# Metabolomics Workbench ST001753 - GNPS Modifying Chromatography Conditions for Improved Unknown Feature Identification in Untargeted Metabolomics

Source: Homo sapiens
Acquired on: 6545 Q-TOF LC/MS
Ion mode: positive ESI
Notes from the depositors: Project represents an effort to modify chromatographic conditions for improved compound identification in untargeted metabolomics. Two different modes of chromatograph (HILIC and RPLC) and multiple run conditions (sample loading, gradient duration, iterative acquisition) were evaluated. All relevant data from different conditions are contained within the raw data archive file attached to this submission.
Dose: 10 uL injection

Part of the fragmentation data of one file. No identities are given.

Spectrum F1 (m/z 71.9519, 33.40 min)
42.0343=0.344 / 43.9517=0.042 / 44.0501=0.091 / 53.0387=0.055 / 55.0544=0.261 /
55.9342=0.388 / 55.9566=0.132 / 56.0496=0.481 / 57.0583=0.470 / 70.0635=0.059 /
71.9515=1.000

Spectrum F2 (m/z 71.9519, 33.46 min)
42.0343=0.184 / 43.0414=0.060 / 44.0494=0.029 / 53.0392=0.171 / 55.0536=0.248 /
55.9340=0.104 / 55.9567=0.056 / 56.0497=0.219 / 57.0572=0.600 / 71.9519=1.000

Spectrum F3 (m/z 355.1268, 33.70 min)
73.0473=0.054 / 83.0467=0.047 / 125.1315=0.057 / 129.1029=0.086 / 137.0584=0.045 /
207.9771=0.048 / 208.9746=0.054 / 224.1377=0.063 / 227.0770=0.082 / 279.1091=0.528 /
280.1125=0.059 / 311.1105=0.104 / 323.0989=1.000 / 324.1061=0.114 / 337.0974=0.091 /
339.1029=0.048 / 355.1263=0.254

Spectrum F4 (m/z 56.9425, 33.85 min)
41.0257=0.015 / 56.9418=1.000

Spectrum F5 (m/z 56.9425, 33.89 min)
55.9343=1.000 / 55.9697=0.009 / 56.0492=0.166 / 56.9418=0.287 / 56.9652=0.110 /
57.0527=0.025

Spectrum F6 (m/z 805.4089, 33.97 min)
130.0644=0.039 / 159.0902=0.101 / 173.1295=0.029 / 316.1298=0.048 / 359.1925=0.044 /
385.1437=0.046 / 474.1985=0.050 / 498.2379=0.033 / 516.2122=0.031 / 543.2133=0.031 /
561.2220=0.042 / 638.2943=0.058 / 656.3021=0.075 / 657.3038=0.028 / 674.3146=0.164 /
787.3904=0.062 / 788.3964=0.033 / 805.4083=1.000

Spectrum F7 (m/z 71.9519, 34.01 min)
42.0339=0.276 / 43.9527=0.094 / 44.0497=0.054 / 55.0547=0.355 / 55.9341=0.095 /
55.9563=0.050 / 56.0501=0.084 / 57.0578=0.624 / 71.9517=1.000

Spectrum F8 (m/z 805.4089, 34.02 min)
173.1273=0.098 / 331.1979=0.054 / 359.1866=0.058 / 470.2211=0.068 / 474.1866=0.065 /
490.0390=0.109 / 490.2896=0.136 / 561.2140=0.073 / 583.2930=0.063 / 585.2596=0.062 /
638.2983=0.126 / 656.3065=0.094 / 657.3097=0.076 / 674.2278=0.066 / 674.3091=0.125 /
741.6794=0.063 / 787.3867=0.088 / 805.4047=1.000

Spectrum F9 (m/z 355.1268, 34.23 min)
42.0472=0.047 / 73.0285=0.047 / 95.0850=0.050 / 120.0784=0.060 / 185.0681=0.041 /
275.1436=0.044 / 279.1093=0.479 / 296.0842=0.044 / 309.0298=0.138 / 323.0995=1.000 /
324.0984=0.071 / 337.0276=0.051

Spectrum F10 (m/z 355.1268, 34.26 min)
107.0863=0.068 / 139.1108=0.057 / 167.0718=0.053 / 180.9852=0.063 / 184.0336=0.060 /
251.1091=0.106 / 266.9925=0.057 / 268.0034=0.081 / 275.1450=0.082 / 279.1094=0.422 /
280.1135=0.061 / 296.0872=0.062 / 310.0300=0.101 / 312.1158=0.065 / 320.1308=0.068 /
323.0999=1.000 / 324.1041=0.076 / 349.7255=0.060

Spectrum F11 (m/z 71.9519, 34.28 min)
41.0402=0.109 / 42.0345=0.252 / 43.0190=0.020 / 43.0548=0.076 / 53.0379=0.099 /
53.9393=0.061 / 55.0540=0.220 / 55.9343=0.117 / 55.9576=0.217 / 56.0496=0.171 /
57.0575=0.419 / 71.9519=1.000

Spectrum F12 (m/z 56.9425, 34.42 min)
55.9346=1.000 / 56.0124=0.008 / 56.0492=0.107 / 56.9423=0.254 / 56.9644=0.146 /
57.0520=0.011

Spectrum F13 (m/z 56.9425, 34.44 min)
42.0337=0.038 / 56.9426=1.000

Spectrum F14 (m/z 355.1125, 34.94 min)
132.0806=0.915 / 133.0876=0.109 / 355.1108=1.000

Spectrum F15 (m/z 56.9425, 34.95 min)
41.0263=0.049 / 56.9424=1.000

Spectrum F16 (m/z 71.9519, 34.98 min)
42.0337=0.169 / 44.0495=0.018 / 55.0544=0.183 / 55.9340=0.022 / 55.9566=0.123 /
56.0504=0.101 / 57.0575=0.397 / 71.9518=1.000

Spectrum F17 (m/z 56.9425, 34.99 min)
42.0339=0.127 / 56.9423=1.000

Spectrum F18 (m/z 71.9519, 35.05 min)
42.0344=0.264 / 43.0426=0.093 / 44.0500=0.120 / 51.0232=0.055 / 53.0375=0.040 /
55.0539=0.171 / 55.9345=0.097 / 56.0490=0.124 / 57.0575=0.612 / 71.9517=1.000

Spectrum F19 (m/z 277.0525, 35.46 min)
114.9825=0.049 / 117.0712=0.108 / 119.0852=0.324 / 129.8784=0.052 / 146.9884=0.069 /
159.1179=0.044 / 173.0046=0.182 / 174.0047=0.040 / 175.0201=0.751 / 176.0247=0.056 /
183.1005=0.060 / 191.0153=1.000 / 213.0342=0.147 / 215.0493=0.205 / 219.0102=0.365 /
219.0447=0.040 / 234.0636=0.057

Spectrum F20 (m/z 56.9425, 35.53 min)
40.0260=0.044 / 41.0381=0.077 / 42.0346=0.084 / 56.9423=1.000

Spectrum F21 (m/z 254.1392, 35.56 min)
60.0437=0.047 / 70.0631=0.062 / 82.0738=0.041 / 100.9890=0.061 / 107.0503=0.100 /
120.0866=0.071 / 134.8929=0.112 / 136.0824=0.040 / 136.9865=0.044 / 145.1023=0.436 /
150.1039=0.092 / 163.0751=0.751 / 190.1208=0.042 / 191.1078=1.000 / 219.1001=0.337

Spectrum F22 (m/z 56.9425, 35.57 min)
41.0379=0.045 / 56.9419=1.000

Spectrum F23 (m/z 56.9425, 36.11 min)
55.9347=1.000 / 56.0501=0.180 / 56.9426=0.317 / 56.9652=0.165 / 57.0520=0.019

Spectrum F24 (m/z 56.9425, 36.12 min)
42.0344=0.052 / 56.9419=1.000

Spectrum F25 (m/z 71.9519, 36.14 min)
42.0335=0.312 / 43.0295=0.099 / 44.0215=0.041 / 44.0504=0.109 / 55.0541=0.393 /
55.9335=0.035 / 55.9578=0.167 / 56.0499=0.262 / 57.0577=0.268 / 71.9519=1.000

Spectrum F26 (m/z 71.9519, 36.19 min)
42.0347=0.138 / 55.0552=0.300 / 55.9348=0.144 / 55.9570=0.268 / 56.0496=0.243 /
57.0579=0.353 / 71.9513=1.000

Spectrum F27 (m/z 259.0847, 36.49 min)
51.9404=0.169 / 55.0551=0.092 / 57.9363=0.091 / 105.1086=0.322 / 120.8828=0.341 /
124.9974=0.164 / 140.9151=0.335 / 154.8898=0.214 / 164.8702=0.168 / 165.8734=0.153 /
168.8694=0.096 / 180.8654=0.284 / 182.9963=0.111 / 184.8624=0.256 / 187.0374=0.242 /
197.8695=0.103 / 218.8571=0.140 / 259.0845=1.000

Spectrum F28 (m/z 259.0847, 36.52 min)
69.0319=0.232 / 99.9595=0.179 / 105.1132=0.240 / 119.0837=0.099 / 125.0007=0.529 /
128.0608=0.115 / 136.8772=0.298 / 139.9026=0.099 / 145.1041=0.135 / 164.8735=1.000 /
169.8738=0.113 / 180.9074=0.110 / 184.0692=0.107 / 184.8624=0.100 / 186.9209=0.119 /
196.9510=0.109 / 213.8653=0.234 / 241.0827=0.208

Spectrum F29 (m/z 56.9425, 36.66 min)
55.9346=1.000 / 56.0493=0.170 / 56.0718=0.005 / 56.9425=0.246 / 56.9648=0.158 /
57.0542=0.059

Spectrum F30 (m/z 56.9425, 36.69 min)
41.0261=0.093 / 42.0349=0.073 / 56.9426=1.000

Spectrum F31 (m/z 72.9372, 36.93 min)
44.9927=0.138 / 45.0331=0.043 / 55.9347=0.858 / 72.9371=1.000

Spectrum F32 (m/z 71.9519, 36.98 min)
42.0348=0.674 / 44.0501=0.184 / 53.9646=0.073 / 55.0547=0.253 / 55.9337=0.121 /
55.9580=0.455 / 56.0490=0.502 / 57.0579=0.804 / 70.0636=0.099 / 71.9524=1.000

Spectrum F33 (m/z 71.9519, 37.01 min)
42.0344=0.197 / 43.0372=0.019 / 44.0498=0.146 / 55.0546=0.204 / 55.5725=0.014 /
55.9343=0.117 / 55.9566=0.164 / 56.0510=0.138 / 56.7872=0.014 / 57.0574=0.279 /
70.0640=0.102 / 71.9523=1.000

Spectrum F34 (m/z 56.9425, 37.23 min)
42.0341=0.228 / 56.9413=1.000

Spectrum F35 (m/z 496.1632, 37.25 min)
86.0970=0.154 / 104.1043=0.051 / 136.0872=0.044 / 144.0401=0.044 / 202.0596=0.117 /
235.0407=0.261 / 249.1776=0.062 / 259.0438=0.102 / 278.0528=0.068 / 318.1124=0.058 /
320.1325=1.000 / 321.1334=0.122 / 344.1287=0.122 / 362.1399=0.135 / 390.6861=0.049 /
446.2291=0.060 / 463.8206=0.049 / 496.1618=0.691

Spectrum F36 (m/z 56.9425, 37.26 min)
42.0338=0.070 / 56.9424=1.000

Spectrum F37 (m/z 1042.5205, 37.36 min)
262.1388=0.012 / 571.2892=0.012 / 616.3062=0.011 / 634.3127=0.049 / 635.3181=0.013 /
680.3565=0.016 / 763.3746=0.022 / 781.3837=0.039 / 808.4073=0.020 / 864.4118=0.019 /
882.4315=0.048 / 917.4384=0.013 / 935.4578=0.029 / 936.4636=0.017 / 953.4713=0.112 /
954.4771=0.015 / 1024.5006=0.013 / 1042.5170=1.000

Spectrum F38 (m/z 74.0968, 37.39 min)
42.0103=0.041 / 42.0340=0.094 / 44.0497=0.293 / 45.0341=0.160 / 46.0656=1.000 /
56.9346=0.064 / 59.0718=0.084

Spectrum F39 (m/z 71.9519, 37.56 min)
42.0345=0.400 / 43.0540=0.085 / 44.0498=0.214 / 44.9915=0.042 / 53.0388=0.075 /
55.0536=0.177 / 55.9342=0.151 / 55.9573=0.200 / 56.0496=0.085 / 57.0580=0.600 /
71.9515=1.000

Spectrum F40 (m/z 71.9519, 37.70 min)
42.0339=0.238 / 42.5073=0.019 / 44.0132=0.052 / 44.0497=0.109 / 55.0544=0.090 /
55.9343=0.124 / 55.9572=0.123 / 56.0490=0.190 / 57.0574=0.323 / 57.2111=0.013 /
71.9517=1.000

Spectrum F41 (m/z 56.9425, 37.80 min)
55.9345=1.000 / 55.9621=0.007 / 55.9932=0.006 / 56.0497=0.273 / 56.9423=0.494 /
56.9644=0.121 / 57.0442=0.012 / 57.0516=0.016

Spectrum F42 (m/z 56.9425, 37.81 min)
54.9364=0.096 / 56.9413=1.000

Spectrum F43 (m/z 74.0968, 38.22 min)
41.9570=0.052 / 42.0340=0.156 / 43.0187=0.142 / 44.0492=0.145 / 46.0003=0.108 /
46.0662=1.000 / 56.9343=0.314 / 58.0653=0.048 / 74.0968=0.193

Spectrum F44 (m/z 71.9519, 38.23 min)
42.0339=0.200 / 42.0923=0.022 / 44.0506=0.056 / 44.9922=0.022 / 53.0371=0.059 /
55.0549=0.130 / 55.9329=0.040 / 55.9559=0.095 / 56.0496=0.130 / 57.0577=0.333 /
70.0641=0.084 / 71.9516=1.000

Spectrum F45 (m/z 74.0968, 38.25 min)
42.0341=0.211 / 44.0498=0.185 / 46.0649=1.000 / 46.1183=0.047 / 55.9337=0.191 /
56.9348=0.177 / 74.0952=0.151

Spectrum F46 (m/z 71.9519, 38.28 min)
42.0342=0.376 / 44.0501=0.053 / 54.9375=0.041 / 55.0554=0.112 / 55.9345=0.096 /
55.9574=0.363 / 56.0483=0.055 / 57.0569=0.536 / 71.9521=1.000

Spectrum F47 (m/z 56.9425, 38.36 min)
41.0258=0.114 / 41.0380=0.073 / 56.9418=1.000

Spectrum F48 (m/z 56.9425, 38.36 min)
41.0258=0.097 / 54.0334=0.032 / 56.9421=1.000

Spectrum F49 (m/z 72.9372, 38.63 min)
42.0340=0.057 / 44.0499=0.044 / 44.9923=0.105 / 55.9342=0.728 / 57.0572=0.039 /
72.9368=1.000

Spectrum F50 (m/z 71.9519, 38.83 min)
40.0927=0.016 / 42.0346=0.195 / 43.0412=0.018 / 43.4543=0.048 / 44.0494=0.023 /
53.9396=0.061 / 55.0543=0.296 / 55.9342=0.131 / 55.9551=0.045 / 56.0497=0.296 /
57.0569=0.293 / 71.9515=1.000

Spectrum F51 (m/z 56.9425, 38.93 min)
42.0343=0.051 / 56.9419=1.000

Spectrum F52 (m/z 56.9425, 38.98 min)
41.0392=0.059 / 55.0428=0.087 / 56.9425=1.000

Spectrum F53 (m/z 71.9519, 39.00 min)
40.0742=0.016 / 41.0376=0.032 / 42.0346=0.125 / 44.0498=0.149 / 55.0538=0.161 /
55.9339=0.058 / 55.9562=0.077 / 56.0502=0.205 / 57.0580=0.269 / 71.9514=1.000

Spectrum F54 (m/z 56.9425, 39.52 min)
42.0403=0.047 / 42.0501=0.032 / 56.9425=1.000

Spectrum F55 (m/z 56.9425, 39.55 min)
41.0396=0.152 / 42.0332=0.031 / 56.9419=1.000

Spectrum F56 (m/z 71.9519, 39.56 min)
41.0259=0.100 / 41.0385=0.079 / 42.0337=0.166 / 44.0495=0.196 / 44.9786=0.087 /
55.0174=0.090 / 55.9347=0.212 / 55.9571=0.084 / 56.0495=0.074 / 57.0577=0.772 /
71.9519=1.000

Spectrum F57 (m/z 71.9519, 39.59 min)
42.0342=0.186 / 44.0498=0.080 / 55.0542=0.484 / 55.9344=0.472 / 55.9562=0.228 /
56.0501=0.136 / 57.0576=0.918 / 71.9516=1.000

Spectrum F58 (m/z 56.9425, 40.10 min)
55.9348=1.000 / 55.9628=0.011 / 56.0501=0.220 / 56.9423=0.283 / 56.9646=0.173 /
57.1124=0.012

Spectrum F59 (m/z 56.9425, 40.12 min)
55.9347=1.000 / 56.0506=0.161 / 56.9425=0.366 / 56.9651=0.210 / 57.0529=0.009

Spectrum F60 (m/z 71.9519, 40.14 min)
40.0478=0.014 / 40.2218=0.014 / 42.0339=0.117 / 44.0504=0.094 / 55.0542=0.099 /
55.2957=0.012 / 55.9342=0.076 / 56.0495=0.225 / 57.0579=0.190 / 70.0641=0.091 /
71.9521=1.000
